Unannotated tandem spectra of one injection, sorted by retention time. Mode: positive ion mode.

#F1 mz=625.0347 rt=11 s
393.9724   2.7; 455.9873   2.2; 475.9945   2.9; 477.9902   4.8; 540.0065   12.1; 558.0167   3.8; 622.0289   100.0; 623.0320   19.0

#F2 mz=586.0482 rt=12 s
198.9420   100.0; 214.9189   85.7; 216.9535   52.9; 218.9847   35.8; 232.9294   50.5; 234.9619   50.8; 250.9399   42.0; 312.9199   37.6; 328.8986   59.7; 330.9319   30.8; 348.9443   36.7; 410.9236   35.2; 411.9270   28.3; 426.9009   74.4; 428.8983   35.0; 442.8781   33.2; 444.9114   62.7; 446.9407   29.8

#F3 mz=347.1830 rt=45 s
84.0821   2.9; 86.0979   3.7; 105.0712   2.2; 114.0554   2.0; 114.0922   3.5; 116.0719   3.5; 144.1033   3.0; 150.0918   10.5; 152.1089   3.4; 168.1027   13.2; 186.1140   100.0; 187.1175   9.8; 204.1237   14.5; 215.1393   3.6; 293.1509   9.4; 311.1600   5.1; 329.1707   2.6

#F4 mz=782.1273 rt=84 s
144.0823   100.0; 145.0845   11.9; 161.1091   17.6; 162.1091   4.5; 211.0975   3.9; 439.1516   3.8; 622.0227   14.3; 623.0419   5.4

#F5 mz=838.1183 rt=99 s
144.0820   17.1; 217.0985   27.0; 218.1008   3.8; 622.0291   100.0; 623.0323   14.2; 624.0317   2.6

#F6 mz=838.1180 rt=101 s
144.0821   18.8; 217.0991   25.0; 218.1000   3.4; 622.0278   100.0; 623.0308   15.5; 624.0341   2.5

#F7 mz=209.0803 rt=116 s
96.0461   4.7; 116.0500   14.2; 129.0540   5.6; 130.0680   4.8; 131.0513   7.2; 132.0493   6.1; 134.0603   24.7; 135.0452   4.9; 144.0441   48.8; 145.0500   12.4; 148.0402   7.6; 149.0621   10.3; 162.0560   100.0; 163.0604   7.6; 167.0713   6.2; 192.0655   4.8

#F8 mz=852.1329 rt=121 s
130.0668   2.1; 158.0974   27.7; 159.1010   4.9; 188.0730   8.5; 189.0763   2.3; 214.0876   30.4; 215.0908   4.5; 231.1141   100.0; 232.1151   14.0; 233.1206   2.4; 622.0280   42.3; 623.0307   6.4; 644.0179   2.0

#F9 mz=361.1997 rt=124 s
149.0242   5.2; 150.0920   5.0; 151.0781   5.2; 155.0722   5.3; 162.0565   8.2; 164.1062   5.6; 166.1220   5.2; 181.0507   53.4; 182.1186   7.8; 186.1174   7.0; 200.1301   100.0; 201.1292   8.3; 203.0797   4.7; 218.1420   15.4; 219.1443   6.1; 279.0710   6.8; 307.1681   8.1; 309.1857   5.8

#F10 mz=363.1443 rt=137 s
106.0451   2.1; 123.0474   3.4; 146.0627   3.6; 149.0232   2.8; 151.0360   3.0; 167.0719   100.0; 168.0748   10.8; 181.0501   10.3; 188.0699   2.6; 195.0819   2.1; 201.1346   2.3; 207.0650   2.6; 209.0656   2.3; 253.0874   2.4; 273.1146   2.6; 281.0871   2.7; 301.1102   4.2; 313.1086   2.8

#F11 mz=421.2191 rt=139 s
98.0974   7.4; 111.0441   11.3; 128.1107   12.3; 138.0564   6.0; 140.1078   7.7; 164.1088   34.8; 172.0627   9.1; 196.1003   12.8; 208.0968   11.3; 240.1230   14.1; 244.1174   10.9; 258.1346   100.0; 259.1431   10.0; 276.1442   18.6; 307.1682   8.8; 309.1833   25.3; 310.1797   6.9; 353.1724   12.1

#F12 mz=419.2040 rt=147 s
96.0438   5.9; 111.0436   8.0; 128.0698   6.5; 164.1089   17.0; 172.0606   9.8; 208.1010   5.6; 230.1398   4.8; 240.1268   5.5; 241.1265   5.5; 256.0866   4.3; 258.1349   100.0; 259.1393   29.0; 270.0988   7.4; 276.1471   17.2; 307.1659   23.2; 308.1680   4.3; 351.1509   4.5; 383.1809   9.2

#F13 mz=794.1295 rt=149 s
144.0820   100.0; 145.0846   10.7; 173.1089   82.6; 174.1122   11.9; 174.1483   3.0; 175.1204   2.0; 622.0299   29.7; 623.0362   4.5; 624.0394   2.5

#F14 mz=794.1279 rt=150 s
144.0820   100.0; 145.0854   10.4; 173.1093   95.3; 174.1115   11.7; 622.0279   32.4; 623.0298   4.0

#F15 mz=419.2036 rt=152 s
111.0422   3.6; 128.1085   9.8; 134.0599   3.7; 140.0350   4.0; 144.0824   12.4; 164.1102   13.0; 173.1061   4.0; 208.0992   10.5; 240.1231   11.5; 242.1061   4.9; 258.1342   100.0; 259.1364   9.7; 276.1472   12.1; 307.1681   15.6; 308.1719   3.8; 383.1806   9.4; 385.1900   3.9; 401.1928   5.1

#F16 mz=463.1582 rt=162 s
95.0860   6.6; 120.0839   5.8; 152.0810   4.2; 171.0611   4.4; 177.0556   5.7; 202.0701   5.0; 205.0490   100.0; 206.0493   9.5; 211.1131   4.3; 213.1282   4.8; 251.1369   6.1; 257.0740   4.3; 266.0777   16.7; 267.0821   9.6; 270.1265   4.3; 289.1082   4.4; 317.1002   6.0; 463.1572   69.6

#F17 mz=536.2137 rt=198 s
136.0630   44.3; 167.0714   10.9; 217.0879   12.4; 229.0877   8.9; 247.0968   5.6; 279.1027   10.6; 291.1045   8.4; 307.0978   9.2; 319.0971   7.2; 323.1300   9.3; 339.1239   16.3; 351.1234   11.4; 352.1312   6.5; 368.1271   16.0; 371.1496   8.9; 383.1500   100.0; 384.1539   25.3; 401.1596   8.2

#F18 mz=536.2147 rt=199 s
136.0627   45.8; 167.0723   12.0; 217.0869   14.0; 229.0875   9.1; 247.0959   7.9; 279.1010   11.3; 291.1028   9.8; 307.0971   8.5; 309.1388   6.4; 311.1284   8.3; 319.0987   8.9; 339.1242   15.7; 351.1261   16.2; 368.1273   15.7; 371.1508   11.5; 383.1510   100.0; 384.1531   36.3; 401.1595   8.9

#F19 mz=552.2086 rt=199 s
152.0578   16.9; 167.0727   17.8; 177.0556   12.3; 207.0659   8.3; 217.0908   7.9; 229.0875   7.3; 247.0988   7.7; 279.1050   11.7; 307.0998   18.4; 319.0964   8.5; 323.1468   7.0; 339.1235   14.2; 351.1259   10.9; 368.1292   15.1; 371.1482   14.3; 383.1495   100.0; 384.1531   30.5; 401.1601   13.2

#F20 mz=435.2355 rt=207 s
96.0462   9.9; 128.1082   6.2; 137.0613   7.3; 164.1084   33.5; 165.1123   8.1; 181.0532   6.9; 208.0984   16.0; 210.1139   34.5; 213.1240   18.4; 240.1239   17.1; 254.1067   9.7; 258.1351   100.0; 259.1381   12.0; 276.1442   11.0; 277.1917   6.7; 323.1995   43.4; 324.2000   9.6; 367.1867   19.9

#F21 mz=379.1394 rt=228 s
120.0811   11.6; 147.0443   9.9; 149.0600   9.7; 151.0782   10.2; 152.0571   7.6; 153.0582   15.0; 161.0614   9.2; 162.0691   11.9; 165.0586   7.8; 167.0703   10.5; 179.0732   40.9; 180.0752   13.5; 181.0512   100.0; 181.0847   8.1; 207.0669   87.4; 208.0699   7.8; 302.1133   8.3; 319.1154   9.0

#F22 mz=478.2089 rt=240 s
137.0613   100.0; 138.0648   8.1; 149.0598   12.4; 152.0588   7.2; 177.0561   7.2; 181.0868   8.4; 192.0779   7.7; 194.0943   7.5; 207.0681   18.3; 209.0794   7.2; 210.0945   7.7; 227.0607   7.1; 263.0794   7.4; 265.0874   29.8; 267.1040   7.3; 285.1133   20.2; 297.1133   25.7; 323.0958   10.0

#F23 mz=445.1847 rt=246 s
167.0720   6.5; 287.0565   12.7; 299.0569   100.0; 311.0588   7.0; 313.0701   13.2; 323.0547   12.8; 325.0717   18.6; 327.0529   9.5; 329.0684   27.3; 339.0474   9.4; 339.0892   19.4; 341.0712   7.0; 349.0737   9.2; 353.0692   9.9; 367.0823   25.4; 395.0791   31.2; 413.0880   13.8; 445.1835   60.5

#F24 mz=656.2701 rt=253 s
137.0598   8.7; 161.0614   6.2; 167.0737   5.1; 177.0549   13.6; 209.0843   6.5; 241.0876   10.5; 249.0907   10.7; 269.0787   12.7; 277.0878   14.4; 281.1215   8.7; 301.1079   21.7; 307.0990   11.2; 309.1112   8.9; 325.1129   9.8; 353.1041   100.0; 354.1068   27.6; 385.1302   6.9; 545.1783   4.5

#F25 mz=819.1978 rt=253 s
179.0719   2.4; 181.0514   13.4; 182.0574   2.7; 207.0707   2.6; 209.0807   3.5; 211.0628   2.1; 331.0824   100.0; 332.0878   29.4; 333.0887   4.2; 383.2048   2.3; 397.2599   2.2; 457.1497   3.7; 507.1177   13.2; 508.1157   4.5

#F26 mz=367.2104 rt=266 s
91.0547   7.1; 123.0829   9.0; 138.0462   7.7; 140.0707   7.3; 151.0771   21.9; 152.0378   6.9; 153.0542   6.2; 165.0291   6.9; 175.0373   7.8; 178.0694   6.1; 193.0819   7.4; 209.0807   10.7; 296.0939   6.1; 308.0702   15.2; 309.1710   6.5; 350.1409   6.1; 365.1943   10.6; 367.2112   100.0

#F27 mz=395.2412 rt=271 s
107.0857   3.7; 119.0864   5.9; 120.0835   4.3; 123.0446   4.2; 123.0824   5.6; 130.0676   4.2; 133.1013   6.8; 137.0582   5.6; 145.1021   3.7; 173.0982   4.1; 175.1494   8.6; 185.1015   4.7; 185.1346   5.3; 209.0796   7.5; 339.2184   7.4; 365.2334   6.6; 393.2277   9.8; 395.2417   100.0

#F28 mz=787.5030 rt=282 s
118.1240   1.9; 167.0704   1.5; 171.0894   3.4; 185.1313   1.6; 219.0667   1.3; 231.2051   1.6; 272.1606   1.9; 300.2289   1.8; 331.0831   2.4; 369.2225   1.8; 371.2071   1.6; 440.2617   1.3; 442.2779   2.2; 487.2052   1.8; 521.1046   1.5; 557.3091   1.9; 769.4924   1.5; 787.5036   100.0

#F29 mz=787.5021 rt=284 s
123.0402   4.6; 137.0596   8.0; 167.0732   8.6; 177.0553   4.0; 179.0739   4.8; 180.0768   5.0; 209.0815   6.0; 219.0682   4.7; 367.2071   25.6; 368.2064   4.0; 369.1317   10.8; 369.1851   4.4; 369.2346   5.6; 371.1613   5.3; 399.1573   3.9; 521.1002   4.2; 553.3332   4.3; 787.5029   100.0

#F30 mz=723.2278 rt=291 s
149.0597   4.0; 310.1227   6.9; 325.1082   3.5; 327.1215   5.7; 328.1317   20.5; 329.0679   28.1; 329.1368   5.0; 330.0713   6.8; 331.0829   100.0; 332.0867   18.2; 340.1304   15.3; 341.1346   4.3; 358.1432   15.8; 359.1467   3.2; 373.0939   11.9; 374.0962   3.3; 675.2063   21.0; 676.2078   7.4

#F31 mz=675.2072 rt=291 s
149.0602   3.3; 153.0208   2.6; 179.0725   2.5; 207.0667   3.0; 310.1224   3.7; 315.0512   4.6; 328.1322   7.9; 329.0669   17.7; 329.1378   2.7; 330.0689   4.7; 331.0838   100.0; 332.0852   18.6; 351.2164   10.2; 355.0872   2.8; 356.0914   2.8; 373.0941   4.3; 479.1304   3.2; 675.2053   7.2

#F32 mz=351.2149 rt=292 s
93.0746   5.1; 95.0512   4.6; 105.0711   6.9; 123.0834   7.5; 137.0551   5.6; 145.1037   4.6; 153.0227   4.6; 163.1157   4.6; 165.0617   5.0; 169.0909   4.6; 181.0858   7.7; 195.0995   6.7; 206.1096   4.4; 223.1006   5.4; 245.0523   5.2; 291.1239   5.3; 293.1758   4.6; 351.2152   100.0

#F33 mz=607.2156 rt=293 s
137.0594   5.1; 147.0454   5.8; 167.0713   3.0; 177.0553   6.4; 181.0881   3.1; 209.0849   3.5; 237.1100   3.4; 251.1216   3.2; 323.0903   3.3; 331.0859   6.3; 345.1522   3.0; 351.2200   8.5; 383.2737   3.4; 395.1088   4.8; 410.1342   51.3; 411.1381   14.3; 605.1908   6.0; 607.2151   100.0

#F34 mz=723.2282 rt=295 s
137.0602   2.9; 149.0606   3.0; 153.0560   4.9; 310.1219   5.0; 327.1252   3.9; 328.1333   19.5; 329.0667   26.9; 329.1371   3.9; 330.0707   7.9; 331.0829   100.0; 332.0851   18.1; 340.1315   12.9; 352.3243   2.9; 358.1422   13.5; 359.1482   3.5; 373.0937   12.2; 675.2075   23.4; 676.2075   10.2

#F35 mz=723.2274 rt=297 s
149.0608   2.3; 310.1211   5.7; 322.1209   2.4; 327.1244   4.1; 328.1318   18.8; 329.0678   20.6; 329.1385   4.4; 330.0723   4.3; 331.0828   100.0; 332.0867   24.1; 333.0872   3.5; 340.1323   11.1; 341.1377   2.1; 358.1426   9.1; 373.0931   7.7; 395.2416   2.3; 675.2045   22.1; 676.2068   10.2

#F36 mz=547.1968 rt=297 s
119.0508   16.9; 137.0608   13.6; 147.0457   100.0; 148.0480   13.6; 179.0713   12.8; 211.0984   9.6; 229.0857   9.1; 235.1240   8.4; 319.0961   9.6; 323.1436   8.3; 331.0811   19.3; 337.1086   13.5; 353.1087   8.9; 367.1767   15.8; 368.1250   14.3; 383.1495   32.9; 384.1533   13.2; 385.1884   12.1

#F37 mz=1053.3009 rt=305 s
331.0830   87.2; 332.0861   16.0; 333.0877   2.4; 527.1555   100.0; 528.1585   30.7; 529.1605   6.0

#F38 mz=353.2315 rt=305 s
107.0858   3.0; 109.1053   2.7; 119.0502   4.3; 123.0452   3.3; 123.0815   7.7; 137.0561   6.0; 137.0982   2.7; 139.0771   4.5; 151.0746   11.3; 209.0742   3.6; 223.0956   3.0; 227.0861   3.9; 235.0930   2.9; 251.0755   5.6; 277.0836   3.2; 321.0761   7.5; 351.2152   59.5; 353.2307   100.0

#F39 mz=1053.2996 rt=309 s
331.0829   100.0; 332.0859   19.3; 333.0876   2.7; 527.1553   67.1; 528.1584   20.4; 529.1606   4.1

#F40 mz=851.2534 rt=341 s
119.0522   7.6; 147.0452   100.0; 148.0499   10.7; 176.0833   9.1; 193.0872   9.4; 197.0805   9.0; 207.0667   42.9; 208.0712   9.7; 312.1362   13.1; 329.0697   8.3; 331.0810   58.0; 332.0844   9.0; 357.1365   9.7; 503.1775   10.1; 504.1787   15.0; 505.1511   9.7; 519.1296   20.3; 520.1288   8.3

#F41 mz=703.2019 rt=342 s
119.0493   4.5; 137.0591   3.0; 145.0314   3.5; 147.0452   22.9; 148.0490   3.2; 177.0559   43.9; 179.0715   10.3; 209.0807   4.1; 301.0742   3.1; 316.0584   3.3; 329.0680   25.2; 330.0717   7.4; 331.0828   100.0; 332.0855   21.2; 333.0881   3.2; 459.1079   17.2; 460.1097   3.9; 491.1306   4.9

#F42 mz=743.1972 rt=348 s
119.0523   4.8; 137.0596   7.2; 147.0450   100.0; 148.0483   13.3; 209.0817   6.2; 211.0960   6.7; 221.0825   11.9; 315.0895   7.1; 329.0674   6.1; 331.0849   7.5; 351.1266   7.8; 383.1516   30.7; 462.0957   58.7; 463.1003   15.1; 464.1061   4.9; 473.0920   5.3; 505.1151   7.2; 597.1617   6.3

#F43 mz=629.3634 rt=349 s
123.0441   13.4; 125.0608   6.2; 181.0904   7.7; 195.1027   5.7; 197.0803   9.2; 209.0835   8.8; 237.1098   11.8; 253.1045   7.2; 274.2741   8.1; 295.1546   4.8; 297.2422   5.3; 323.1488   7.7; 337.2371   7.2; 341.1530   6.2; 353.2326   6.2; 557.3495   5.9; 627.2983   5.2; 629.3632   100.0

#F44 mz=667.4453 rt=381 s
123.0427   3.2; 197.0802   2.9; 209.0803   3.9; 241.0751   3.4; 259.0852   3.5; 337.2354   20.4; 351.1443   2.9; 351.2148   16.9; 353.2017   100.0; 354.2052   23.3; 357.1546   3.4; 357.2021   4.1; 359.2166   3.9; 369.1950   4.3; 371.2118   64.0; 372.2130   10.6; 665.4280   2.9; 667.4438   17.3

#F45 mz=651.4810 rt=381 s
335.2205   15.1; 336.2233   4.4; 337.2365   100.0; 338.2392   19.7; 339.2439   2.9

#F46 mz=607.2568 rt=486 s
123.0437   19.8; 137.0585   5.8; 181.0851   6.0; 195.1019   8.4; 209.0804   7.1; 237.1102   8.6; 271.1202   5.7; 279.1231   6.0; 307.1555   7.5; 321.1714   5.8; 323.1462   8.4; 325.1623   6.0; 519.2404   11.2; 520.2465   5.9; 547.2382   22.5; 579.2579   19.9; 605.3925   6.8; 607.2559   100.0

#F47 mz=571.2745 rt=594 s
123.0428   100.0; 123.0811   19.5; 137.0594   36.0; 177.0928   33.2; 179.0690   28.8; 181.0854   45.8; 193.0842   21.1; 197.0812   36.0; 209.0795   23.0; 221.1149   24.2; 237.1125   41.9; 251.1245   28.8; 267.1220   28.4; 283.1144   19.7; 295.1544   27.5; 311.1503   35.6; 327.1406   23.7; 329.1603   24.3

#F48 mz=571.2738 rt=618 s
123.0424   100.0; 137.0589   49.1; 181.0848   50.5; 193.0839   35.5; 195.0990   32.3; 197.0792   65.3; 209.0791   29.0; 211.0972   27.4; 223.0960   26.2; 237.1109   66.7; 251.1272   24.4; 255.1238   24.0; 267.1221   27.9; 295.1180   25.9; 295.1525   29.0; 311.1487   44.4; 323.1461   39.0; 329.1602   31.7

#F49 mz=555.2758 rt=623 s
123.0429   100.0; 123.0814   29.3; 137.0603   36.3; 179.1065   24.4; 181.0853   41.2; 193.0842   24.6; 195.0993   32.2; 197.0802   57.2; 209.0802   60.6; 221.1178   25.2; 237.1120   85.9; 251.1288   31.0; 253.1046   31.8; 293.1380   37.4; 295.1158   32.8; 295.1524   49.7; 309.1705   24.9; 311.1463   31.5

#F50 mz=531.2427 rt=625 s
123.0429   35.7; 123.0808   7.6; 137.0584   13.4; 151.0780   7.0; 179.0692   9.2; 181.0869   12.0; 193.0835   10.1; 195.0999   6.7; 197.0802   21.5; 209.0813   13.9; 211.0944   8.1; 251.1255   7.7; 253.1081   6.9; 267.1198   10.1; 271.1179   11.0; 283.1183   6.8; 529.2593   7.7; 529.4576   100.0

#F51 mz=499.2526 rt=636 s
121.0638   26.6; 123.0430   100.0; 123.0834   39.9; 137.0593   27.8; 177.0877   36.5; 179.0709   33.6; 179.1063   28.6; 181.0851   59.6; 193.0847   49.1; 195.1003   56.5; 197.0804   41.1; 209.0781   23.1; 235.1311   34.5; 237.1110   77.5; 251.1263   28.4; 255.1219   29.4; 267.1227   33.2; 499.2551   27.1

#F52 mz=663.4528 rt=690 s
123.0418   8.1; 123.0805   6.4; 137.0591   5.3; 197.0790   8.0; 237.1111   6.1; 323.1483   7.1; 383.1442   7.4; 439.2049   34.7; 440.2032   8.7; 495.2671   100.0; 496.2718   34.9; 497.2714   8.7; 551.3275   60.6; 552.3336   35.4; 553.3378   5.6; 607.3903   42.9; 608.3920   12.9; 663.4559   13.3

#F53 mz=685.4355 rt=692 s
123.0434   3.7; 123.0806   2.7; 137.0584   2.2; 177.0916   2.3; 179.1055   2.3; 181.0836   2.3; 195.1004   2.9; 209.0800   3.8; 237.1132   2.9; 255.1172   2.1; 295.1553   2.3; 329.1569   3.9; 341.1577   2.8; 367.1752   3.1; 369.1914   2.3; 381.1891   3.2; 385.1851   2.9; 685.4354   100.0

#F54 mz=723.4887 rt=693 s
197.0804   3.9; 383.1444   3.9; 439.2050   17.5; 440.2091   4.8; 495.2670   95.8; 496.2701   32.8; 497.2734   6.0; 551.3290   100.0; 552.3324   36.4; 553.3362   7.3; 607.3918   91.5; 608.3940   38.6; 609.3972   7.2; 663.4529   62.1; 664.4577   29.2; 665.4633   6.6; 685.4361   53.5; 686.4373   16.6

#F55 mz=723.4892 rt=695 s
123.0432   7.4; 209.0801   6.1; 237.1129   6.3; 439.2034   23.2; 440.2059   7.3; 495.2670   100.0; 496.2693   31.6; 551.3292   83.6; 552.3323   31.7; 553.3337   8.1; 607.3915   97.8; 608.3947   37.1; 609.3953   8.2; 663.4516   59.6; 664.4551   27.8; 665.4599   6.5; 685.4340   50.6; 686.4423   19.0

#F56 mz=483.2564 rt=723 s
123.0427   70.1; 123.0813   25.8; 137.0582   38.9; 179.0699   44.7; 179.1063   24.9; 181.0847   34.4; 193.0843   23.3; 195.0996   27.2; 197.0805   26.0; 209.0804   45.9; 221.1170   23.0; 223.0964   23.5; 235.1321   42.8; 237.1118   100.0; 251.1255   26.6; 267.1232   27.2; 295.1557   35.7; 481.2386   35.1

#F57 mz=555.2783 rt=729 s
121.0641   32.8; 123.0431   97.8; 137.0595   45.1; 165.0549   33.1; 179.0697   48.1; 181.0853   81.1; 195.1011   57.7; 197.0793   46.4; 209.0801   44.5; 235.1316   52.1; 237.1106   100.0; 251.1279   50.8; 267.1204   43.4; 293.1380   34.4; 295.1182   48.8; 295.1521   51.2; 311.1466   59.8; 553.2943   32.6

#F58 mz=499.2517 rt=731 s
121.0639   25.9; 123.0425   100.0; 137.0583   50.6; 177.0912   25.4; 179.0686   37.5; 181.0852   37.6; 193.0868   33.8; 195.1004   31.3; 197.0799   43.0; 209.0796   58.1; 221.1153   22.1; 223.0957   24.8; 237.1121   77.8; 251.1273   30.1; 253.1051   48.2; 267.1242   26.6; 295.1535   28.6; 499.2561   26.5

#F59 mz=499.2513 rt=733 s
123.0428   100.0; 137.0586   32.8; 177.0888   33.8; 179.0691   55.7; 179.1068   32.2; 181.0843   77.1; 193.0839   40.1; 195.1002   47.8; 197.0804   45.7; 209.0789   66.8; 223.0959   34.1; 235.1314   44.7; 237.1105   92.1; 251.1263   44.6; 253.1077   37.0; 267.1236   42.7; 295.1536   34.8; 311.1475   32.9

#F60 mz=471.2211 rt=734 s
121.0629   28.8; 123.0431   93.1; 137.0583   25.7; 139.0758   22.4; 179.0692   21.3; 181.0857   52.7; 193.0845   45.8; 195.1008   22.5; 197.0811   38.2; 207.1019   25.7; 209.0795   100.0; 223.0960   31.2; 237.1083   34.2; 251.1289   29.0; 265.1078   23.3; 267.1211   42.1; 283.1156   27.4; 311.1494   21.0

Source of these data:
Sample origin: Zea mays
Mass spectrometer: maXis
Preparation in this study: Foodomics extraction protocol for silage samples; LC-MS on a maXis QTOF instrument.
Material: corn silage
Data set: Corn silage samples 2017-2018
MassIVE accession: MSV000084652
